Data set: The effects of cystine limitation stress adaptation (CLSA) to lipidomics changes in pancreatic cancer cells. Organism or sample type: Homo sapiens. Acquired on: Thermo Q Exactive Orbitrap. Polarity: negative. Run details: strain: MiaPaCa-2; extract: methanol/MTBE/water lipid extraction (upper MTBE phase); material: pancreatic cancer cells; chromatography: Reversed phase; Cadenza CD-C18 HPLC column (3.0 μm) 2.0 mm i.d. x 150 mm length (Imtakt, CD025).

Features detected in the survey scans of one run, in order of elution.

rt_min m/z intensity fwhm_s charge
23.76 163.0523 1.2e5 51 -
23.76 299.1504 9.9e4 103 -
23.76 415.1984 9.4e4 51 -
23.76 358.9955 8.7e4 21 -
23.76 375.2032 7.9e4 40 -
23.76 190.0155 6.9e4 17 -
23.76 277.0932 6.5e4 41 -
23.81 807.4290 5.4e5 13 -
23.81 333.1196 3.0e5 123 -
23.81 241.1087 2.6e5 154 -
23.81 359.1718 2.3e5 34 -
23.81 377.1461 2.0e5 171 -
23.81 417.1774 1.9e5 207 -
23.81 359.1354 1.7e5 44 -
23.81 305.1612 1.6e5 17 -
23.81 449.2038 1.5e5 31 -
23.81 505.2661 1.3e5 19 -
23.81 892.6109 1.2e5 19 -
23.81 335.0141 9.5e4 157 -
23.81 149.0253 9.3e4 71 -
23.81 473.2034 8.7e4 48 -
23.81 277.1296 8.7e4 44 -
23.81 385.1510 8.3e4 34 -
23.87 808.6719 5.0e5 10 1
23.87 1058.7023 4.9e5 15 -
23.87 303.1090 3.3e5 208 -
23.87 742.5792 3.0e5 19 1
23.87 447.2244 2.7e5 31 -
23.87 271.1189 2.5e5 83 -
23.87 920.6811 2.3e5 13 -
23.87 349.1510 2.0e5 25 -
23.87 770.6118 1.9e5 16 -
23.87 537.2558 1.9e5 25 -
23.87 347.1717 1.6e5 28 -
23.87 461.2036 1.6e5 46 -
23.87 144.0465 1.6e5 26 -
23.87 229.1450 1.6e5 79 -
23.87 505.2296 1.5e5 64 -
23.87 667.6100 1.5e5 13 -
23.87 435.2248 1.4e5 13 -
